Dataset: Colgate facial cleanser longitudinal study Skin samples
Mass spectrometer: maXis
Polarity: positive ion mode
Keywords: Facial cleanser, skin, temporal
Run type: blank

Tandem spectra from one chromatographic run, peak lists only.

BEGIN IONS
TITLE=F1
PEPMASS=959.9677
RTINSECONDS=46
248.9152 7
294.9420 4
322.9176 5
484.7645 2
556.2366 8
574.0099 7
713.9446 4
713.9863 6
845.8420 3
888.5683 3
915.9862 3
957.9821 25
959.9680 100
END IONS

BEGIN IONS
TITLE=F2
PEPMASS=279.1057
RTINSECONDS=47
81.0312 8
90.9770 6
97.0240 5
99.0038 10
123.0461 6
127.0733 4
129.0522 6
149.0213 5
173.0408 100
191.0483 4
195.0162 2
204.0663 5
223.0948 4
231.0278 4
235.0274 5
262.2376 3
265.3197 6
279.1068 35
END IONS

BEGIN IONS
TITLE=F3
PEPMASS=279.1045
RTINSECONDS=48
97.0275 5
99.0047 2
130.0265 5
149.0265 4
173.0424 100
174.0485 10
179.1411 4
186.1230 4
188.0632 4
191.0463 6
192.1410 3
195.1233 3
206.0920 4
243.1631 3
277.1470 3
279.1080 12
END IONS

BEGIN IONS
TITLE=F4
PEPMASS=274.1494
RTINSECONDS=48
91.0403 100
166.1046 28
168.0844 15
274.1510 8
END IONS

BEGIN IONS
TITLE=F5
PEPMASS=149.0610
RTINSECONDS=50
87.0450 17
116.0001 12
131.0713 21
139.0347 10
149.0611 100
END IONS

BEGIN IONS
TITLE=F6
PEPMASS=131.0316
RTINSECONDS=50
112.9930 9
115.0757 14
131.0309 100
END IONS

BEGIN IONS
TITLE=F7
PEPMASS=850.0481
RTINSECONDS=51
225.9276 5
227.0949 5
245.9562 5
247.9985 5
299.9264 10
319.9308 5
411.9355 4
451.9501 4
537.0204 5
543.9592 4
563.9634 5
655.9583 11
675.9934 15
765.9301 4
765.9822 5
808.0003 100
809.0094 16
850.0447 22
END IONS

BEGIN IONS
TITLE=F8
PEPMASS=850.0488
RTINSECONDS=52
236.9552 4
250.9126 5
269.9376 4
291.9364 4
319.9355 15
359.9490 7
543.9492 6
544.9684 4
561.9744 6
563.9773 6
655.9739 5
675.9622 15
676.0047 7
676.9720 6
808.0005 100
809.0037 22
809.9955 6
850.0421 31
END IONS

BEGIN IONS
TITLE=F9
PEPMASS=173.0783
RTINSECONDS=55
116.9597 13
149.9369 11
173.0789 100
END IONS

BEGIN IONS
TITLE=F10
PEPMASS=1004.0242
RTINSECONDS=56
83.0597 10
84.0824 96
86.9106 12
293.0398 6
324.1745 11
507.8929 11
585.1713 6
625.0543 5
743.5972 6
881.9938 5
883.9163 7
886.7486 6
922.0540 5
943.3514 6
943.9921 100
945.0032 31
946.0112 7
946.2136 6
END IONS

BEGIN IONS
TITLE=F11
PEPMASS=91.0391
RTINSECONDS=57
75.0389 13
91.0392 100
END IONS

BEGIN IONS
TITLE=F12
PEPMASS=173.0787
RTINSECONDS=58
111.0459 11
112.0776 12
130.9622 9
131.0279 7
132.9751 8
168.0166 11
173.0787 100
END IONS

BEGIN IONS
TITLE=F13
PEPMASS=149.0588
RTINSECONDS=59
121.0275 17
149.0592 100
END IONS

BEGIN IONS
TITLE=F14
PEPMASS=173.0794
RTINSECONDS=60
131.0338 17
141.9149 3
156.1096 4
173.0792 100
END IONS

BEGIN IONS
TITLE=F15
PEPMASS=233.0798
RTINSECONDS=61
99.0775 25
131.0335 16
175.0216 14
175.9808 12
179.1092 12
193.0289 14
193.9843 15
217.1062 28
233.0806 100
END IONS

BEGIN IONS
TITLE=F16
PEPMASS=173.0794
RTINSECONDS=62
98.0670 12
103.0355 11
113.0606 16
115.0802 10
119.0818 5
131.0395 20
150.0123 12
155.1033 15
173.0797 100
END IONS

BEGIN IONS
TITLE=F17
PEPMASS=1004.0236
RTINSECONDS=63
83.0202 8
84.0806 45
453.7744 4
509.8956 4
622.8351 4
732.9819 5
735.1090 6
872.9341 2
922.0818 4
923.0043 4
943.9959 100
944.3200 2
944.9927 16
947.9925 2
END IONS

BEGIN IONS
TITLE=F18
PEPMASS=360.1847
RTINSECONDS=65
105.0323 39
157.0837 13
163.0774 100
164.0839 45
179.9044 13
180.1018 12
189.0678 5
251.1292 11
283.0434 9
285.1722 8
285.2879 8
301.0719 8
305.2334 6
327.1865 12
333.2086 4
339.2274 7
END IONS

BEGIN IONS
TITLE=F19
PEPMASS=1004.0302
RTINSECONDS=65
84.0786 20
87.0560 6
252.1590 9
466.1076 9
481.2672 5
552.2131 9
600.8651 7
656.8737 12
699.8375 7
772.7055 4
791.9728 7
804.0774 7
830.0145 14
922.0067 11
943.9962 100
944.9938 12
945.9689 5
946.0124 7
END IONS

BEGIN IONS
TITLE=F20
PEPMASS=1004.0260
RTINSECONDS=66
80.9493 4
82.9442 3
84.0831 15
85.0850 3
251.2341 2
267.1104 3
288.0000 5
385.9293 2
441.9416 3
523.9526 4
630.7777 2
653.9908 5
666.8608 3
715.7473 2
751.8285 3
922.0043 3
943.9877 100
945.0029 12
END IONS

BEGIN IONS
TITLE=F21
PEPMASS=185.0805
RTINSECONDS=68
98.9708 23
150.1141 75
161.9654 21
163.9785 29
167.1119 5
183.0999 27
185.0821 100
END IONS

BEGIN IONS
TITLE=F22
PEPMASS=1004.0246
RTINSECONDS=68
84.0798 41
86.0867 3
265.1338 3
366.7278 11
445.8588 5
616.1321 7
616.7877 5
676.8119 6
728.7805 6
741.7972 8
762.9008 6
911.7764 6
922.0013 7
922.0473 5
943.9908 100
944.9819 20
945.0206 21
945.9600 4
END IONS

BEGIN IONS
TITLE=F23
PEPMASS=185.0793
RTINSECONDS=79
85.0677 100
153.0534 65
167.1034 74
177.9787 42
185.0775 76
END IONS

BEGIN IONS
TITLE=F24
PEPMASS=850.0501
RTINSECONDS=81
165.9428 5
227.9266 7
238.9553 5
248.9183 10
317.9341 6
359.9383 6
441.9803 4
471.9330 5
563.9700 6
583.9708 4
657.0015 6
675.9824 11
693.9934 4
807.9940 100
808.2268 4
809.0123 22
810.0054 5
850.0576 49
END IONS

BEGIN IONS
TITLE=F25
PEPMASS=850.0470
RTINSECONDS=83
229.9118 6
238.9563 3
245.9430 5
299.9352 7
319.9412 6
334.9830 4
411.9385 6
411.9704 4
451.9514 6
471.9810 3
523.9613 3
563.9699 6
655.9735 3
675.9667 12
808.0042 100
808.9964 16
809.0212 15
850.0594 59
END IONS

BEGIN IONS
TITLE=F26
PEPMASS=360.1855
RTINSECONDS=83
105.0336 8
163.0761 100
164.0760 16
196.1003 11
250.0863 9
255.2360 10
271.1493 8
279.1540 14
297.2022 11
301.2205 9
306.9551 9
313.2187 11
318.9915 8
324.0261 12
343.1481 6
END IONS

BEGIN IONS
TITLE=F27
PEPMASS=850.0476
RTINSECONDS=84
201.9610 4
243.9450 8
276.9715 4
307.9752 5
320.9209 7
348.9707 5
359.9492 5
472.9555 4
543.9597 8
563.9748 16
635.9545 7
675.9832 12
695.9744 6
806.9108 4
808.0026 100
808.9902 13
809.0385 10
850.0446 69
END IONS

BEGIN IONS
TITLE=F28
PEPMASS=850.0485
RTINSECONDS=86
248.9126 6
320.9166 4
392.0175 4
411.9513 5
431.9509 7
451.9486 6
495.9436 4
548.9402 4
563.9715 8
574.0048 4
636.9705 4
656.0157 5
675.9933 11
676.9859 4
696.0113 7
808.0084 100
809.0001 7
850.0465 36
END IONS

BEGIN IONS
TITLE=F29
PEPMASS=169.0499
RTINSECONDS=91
93.9454 14
109.0635 14
113.9686 14
123.1164 20
124.1198 12
126.0292 16
141.0507 9
151.0939 40
169.0531 100
END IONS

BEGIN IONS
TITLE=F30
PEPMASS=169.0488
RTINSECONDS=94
98.0380 13
111.0057 7
111.0421 11
141.0577 10
142.0572 11
146.9992 10
151.0358 8
151.0544 11
152.1047 12
169.0515 100
END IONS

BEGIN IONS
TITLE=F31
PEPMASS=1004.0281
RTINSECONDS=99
82.9439 4
84.0328 4
84.0818 10
85.0828 7
195.1027 2
364.9987 4
404.8656 2
675.9990 2
698.1334 1
922.0051 4
943.9925 100
945.0051 18
948.5590 2
END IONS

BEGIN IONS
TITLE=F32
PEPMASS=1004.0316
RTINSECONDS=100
85.0855 6
370.8897 13
469.8900 8
587.7225 8
606.8890 8
680.8076 11
754.8236 7
842.8419 6
922.0314 4
943.7960 6
943.9946 100
944.2643 7
944.9764 29
961.9900 5
END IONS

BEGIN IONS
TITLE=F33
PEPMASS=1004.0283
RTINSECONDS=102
84.0823 43
84.9111 4
554.8265 3
601.6638 6
798.0432 8
808.8705 9
917.8065 6
922.0072 2
923.0205 5
941.1423 5
943.9971 100
945.0056 30
945.8924 3
947.0223 5
END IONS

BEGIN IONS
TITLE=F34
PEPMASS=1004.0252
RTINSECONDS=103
84.0811 63
85.0815 10
239.0973 13
454.8680 8
516.8824 7
565.9528 6
596.0439 9
631.7628 7
790.9176 4
922.0035 8
923.0255 2
943.9901 100
945.0020 28
945.9811 11
968.2509 4
END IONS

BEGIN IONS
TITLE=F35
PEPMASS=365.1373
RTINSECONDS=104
179.9973 29
209.0861 22
211.1299 15
227.0924 8
236.1176 19
268.0312 8
284.9710 9
291.1567 16
305.2444 11
319.1530 13
325.1730 10
326.1050 10
361.2369 14
363.0242 10
363.1707 20
365.1397 100
END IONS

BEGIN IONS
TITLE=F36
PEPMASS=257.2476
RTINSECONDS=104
83.0851 62
95.0857 82
97.0598 62
100.0768 94
103.0755 80
109.1038 97
130.0840 41
135.1161 91
193.0852 64
208.0463 56
220.2103 61
227.0144 26
241.2143 100
END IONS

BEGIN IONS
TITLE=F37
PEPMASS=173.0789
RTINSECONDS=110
95.0859 22
114.0013 16
130.9592 23
150.0093 10
155.0795 21
173.0765 100
END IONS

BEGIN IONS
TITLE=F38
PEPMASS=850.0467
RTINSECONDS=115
185.9459 6
248.9245 5
299.9367 13
303.0998 6
309.9759 5
320.9329 5
361.8915 4
372.9914 5
439.9983 4
523.9573 4
586.9398 4
675.9806 19
695.1746 4
697.8469 5
789.7464 5
808.0013 100
809.0168 24
850.0524 52
END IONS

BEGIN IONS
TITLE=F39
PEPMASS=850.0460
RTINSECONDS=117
187.9385 3
221.9531 4
235.9704 5
236.9558 4
246.9194 5
256.9550 3
299.9310 7
319.9357 5
320.9081 3
359.9424 4
471.9522 4
563.9626 5
675.9771 14
693.9905 8
806.2543 4
807.9962 100
809.0076 21
850.0515 40
END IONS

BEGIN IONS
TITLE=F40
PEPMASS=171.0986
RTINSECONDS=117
102.0170 10
153.0916 5
171.0971 100
END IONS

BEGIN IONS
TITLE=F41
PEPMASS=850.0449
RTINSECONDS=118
165.0154 6
227.9230 9
245.9394 6
328.9658 4
339.1829 5
359.9562 7
391.9421 4
449.9495 4
543.9570 7
563.9705 7
604.9716 4
635.9701 4
808.0009 100
809.0031 21
810.0154 8
815.4310 4
846.0294 4
850.0447 54
END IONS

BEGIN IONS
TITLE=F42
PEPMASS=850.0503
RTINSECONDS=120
230.9366 7
232.9252 7
258.9600 8
299.9294 7
308.9688 5
359.9429 8
431.9646 7
440.0158 5
451.9640 9
478.7368 6
611.3408 7
635.0464 5
655.9961 8
676.0007 14
807.9986 100
809.0074 20
809.9913 8
850.0520 35
END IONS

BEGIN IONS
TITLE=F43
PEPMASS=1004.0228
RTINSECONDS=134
84.0811 14
227.1176 2
289.0923 7
480.7442 9
657.8493 8
668.8559 3
724.9655 3
823.7243 4
891.5065 3
922.0521 5
923.0085 5
943.9950 100
944.9890 25
946.0112 4
END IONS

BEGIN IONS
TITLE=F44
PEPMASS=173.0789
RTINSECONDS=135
109.1079 3
113.0578 11
155.0751 4
173.0809 100
END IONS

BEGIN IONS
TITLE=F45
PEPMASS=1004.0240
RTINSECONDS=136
269.0375 7
325.1197 9
492.6977 10
553.9265 12
613.9030 5
639.6944 11
654.1361 6
728.8588 6
735.9697 6
847.9380 11
922.0187 18
943.8141 6
943.9962 100
944.5001 7
945.0039 34
945.1216 7
946.0400 10
984.9932 7
END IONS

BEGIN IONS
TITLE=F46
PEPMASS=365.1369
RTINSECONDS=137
279.8680 6
287.0841 4
336.2083 7
349.2939 11
363.1251 7
363.1678 7
365.1388 100
END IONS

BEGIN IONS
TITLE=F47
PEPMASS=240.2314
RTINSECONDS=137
143.1044 23
150.1361 33
161.0945 15
167.1098 25
181.0883 24
199.0396 5
200.1979 20
205.2050 28
206.1923 15
221.1506 30
223.1989 20
240.2351 100
END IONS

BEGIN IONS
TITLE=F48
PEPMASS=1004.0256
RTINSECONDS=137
82.9480 5
84.0816 17
566.9505 3
603.8729 4
621.9265 4
743.8647 5
758.7821 8
907.0591 8
916.7542 3
922.0016 4
928.9173 4
931.7322 4
943.1569 5
943.9888 100
944.9866 31
945.9903 3
946.9754 7
947.5319 4
END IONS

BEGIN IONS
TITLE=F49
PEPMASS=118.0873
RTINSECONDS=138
83.2392 9
106.5355 5
110.3497 20
118.0853 100
END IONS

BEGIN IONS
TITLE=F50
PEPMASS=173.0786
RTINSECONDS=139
102.9703 10
109.0990 10
137.9650 7
149.9392 7
157.0884 11
162.0064 4
173.0797 100
END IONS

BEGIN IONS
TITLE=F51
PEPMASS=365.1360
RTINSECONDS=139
79.0228 7
157.0873 10
238.0098 10
283.1381 6
319.1615 6
349.2567 9
361.2082 6
363.2378 7
365.1407 100
END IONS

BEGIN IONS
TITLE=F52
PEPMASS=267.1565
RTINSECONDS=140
96.0877 45
153.0591 26
185.9179 46
195.1241 29
205.1204 32
207.0590 35
243.9951 21
246.0244 26
249.1507 100
249.1805 28
END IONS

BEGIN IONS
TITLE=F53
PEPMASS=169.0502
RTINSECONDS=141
99.0750 14
141.0532 48
151.0960 49
169.0509 100
END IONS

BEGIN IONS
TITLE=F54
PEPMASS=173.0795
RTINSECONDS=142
97.0620 11
117.0174 7
131.9269 11
155.0684 8
173.0796 100
END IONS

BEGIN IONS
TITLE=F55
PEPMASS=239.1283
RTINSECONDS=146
107.0828 57
163.0717 87
171.0937 87
174.9850 96
197.9053 96
221.1585 64
222.9809 76
239.1262 100
END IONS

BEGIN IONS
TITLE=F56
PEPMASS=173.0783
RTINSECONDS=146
115.9854 2
127.0399 14
131.0306 10
131.9748 9
149.9517 20
150.0175 12
153.0166 19
163.0796 5
173.0809 100
END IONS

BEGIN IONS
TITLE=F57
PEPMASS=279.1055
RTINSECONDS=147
81.0296 21
107.0682 36
117.0677 24
121.0933 20
137.0597 34
139.0774 35
149.0273 100
167.1360 25
173.0418 68
177.0072 25
178.0606 34
180.1146 26
205.0802 39
244.1223 21
254.9817 34
261.1550 32
262.2427 23
275.1576 33
END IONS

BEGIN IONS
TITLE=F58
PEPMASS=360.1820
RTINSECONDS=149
115.0710 15
163.0750 100
218.0815 19
279.8715 9
307.1828 12
315.1635 11
317.9658 9
335.2088 14
END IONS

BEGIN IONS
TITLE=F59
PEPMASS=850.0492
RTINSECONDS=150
236.0741 3
246.9243 4
248.9050 4
294.8539 4
319.9468 3
320.9211 3
371.9578 3
461.0188 4
496.1421 3
523.9515 4
543.9647 7
563.9705 3
655.9734 5
675.9816 13
676.9852 5
808.0003 100
809.0134 15
850.0438 45
END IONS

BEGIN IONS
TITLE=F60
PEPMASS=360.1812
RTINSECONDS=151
163.0789 100
164.0785 29
192.1174 10
275.1381 20
275.2026 12
306.1820 13
319.1562 16
332.1131 34
336.2122 8
END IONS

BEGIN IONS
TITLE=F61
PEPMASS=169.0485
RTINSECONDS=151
102.9707 14
141.0567 13
153.0962 17
169.0491 100
END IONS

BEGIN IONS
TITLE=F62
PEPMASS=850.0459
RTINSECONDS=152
227.9229 6
256.9665 5
299.9361 5
312.9681 6
358.8179 5
390.9790 5
471.9598 5
563.9689 9
564.9478 6
655.9956 8
656.9539 5
675.9937 5
694.0021 6
712.8969 6
807.8945 7
807.9980 100
809.0023 21
850.0513 86
END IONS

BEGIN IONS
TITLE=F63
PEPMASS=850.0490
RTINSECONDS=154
245.9376 8
257.9453 5
271.9382 6
292.9275 5
320.9109 6
359.9508 5
432.9428 4
523.9474 4
541.9655 6
563.9563 9
592.9843 5
655.9764 7
656.9706 4
675.9761 16
695.9720 6
807.9991 100
809.0160 10
850.0480 74
END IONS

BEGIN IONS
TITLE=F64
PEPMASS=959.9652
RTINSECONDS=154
251.1173 7
272.9273 32
480.9757 19
503.7584 30
573.4817 12
600.9225 16
621.4626 9
701.9651 25
826.9803 17
858.0349 19
872.0049 15
911.8767 17
916.9458 26
937.9904 15
957.9915 100
END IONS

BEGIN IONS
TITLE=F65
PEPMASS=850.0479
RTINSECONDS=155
225.9589 5
267.0114 6
297.9594 8
299.9235 8
319.9274 7
425.8921 6
431.9532 6
523.9532 5
543.9606 10
563.9664 12
644.6395 5
655.9933 10
675.9797 18
765.9471 5
807.9980 100
809.0087 25
810.0064 8
850.0507 57
END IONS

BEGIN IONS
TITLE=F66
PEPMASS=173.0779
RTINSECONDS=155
100.0759 15
131.0553 5
144.0020 11
148.9762 6
155.9422 9
155.9925 10
173.0765 100
END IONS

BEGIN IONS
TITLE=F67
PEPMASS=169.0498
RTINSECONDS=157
127.0358 5
141.0530 18
148.0148 16
151.0904 16
152.1105 11
169.0491 100
END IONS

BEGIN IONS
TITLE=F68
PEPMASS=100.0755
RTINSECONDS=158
100.0350 8
100.0758 100
100.1158 10
100.4709 2
END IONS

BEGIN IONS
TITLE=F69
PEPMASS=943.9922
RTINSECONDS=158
193.9420 13
419.0923 9
569.2107 8
618.7386 6
661.9808 3
681.9237 6
701.2034 3
724.8701 7
752.6890 4
800.0414 6
943.9913 100
END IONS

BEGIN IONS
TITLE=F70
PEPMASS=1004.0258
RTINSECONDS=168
84.0800 30
205.0624 5
255.0090 7
293.0443 6
321.9236 14
513.1164 11
519.9526 4
842.5790 7
846.7545 11
887.0804 11
922.0524 8
943.9897 100
944.9908 27
END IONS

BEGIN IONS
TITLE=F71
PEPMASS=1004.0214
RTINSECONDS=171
84.0821 30
84.9098 11
230.8584 9
254.8313 8
578.6684 11
629.9063 10
720.6650 10
789.9932 9
850.9376 6
922.0344 10
943.9882 100
944.4492 5
944.9860 58
945.0740 14
968.2252 8
END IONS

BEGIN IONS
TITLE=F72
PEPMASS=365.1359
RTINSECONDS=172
139.1072 12
190.0865 17
220.9454 22
282.9845 11
299.1834 11
301.1284 10
307.1535 5
316.0973 9
317.1906 18
326.0270 14
363.2064 9
365.1319 100
END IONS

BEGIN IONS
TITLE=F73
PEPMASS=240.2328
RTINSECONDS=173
95.0861 21
127.1097 11
153.0904 13
167.1103 9
179.0716 14
181.0833 8
205.0201 10
221.1509 3
240.2309 100
END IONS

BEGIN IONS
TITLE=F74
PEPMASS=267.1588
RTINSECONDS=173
96.0897 16
138.0478 13
161.0922 15
205.1278 16
206.8620 20
207.9364 14
208.1109 27
214.1282 13
221.1500 16
221.2312 13
223.2374 18
243.0923 20
251.1928 26
267.1555 100
END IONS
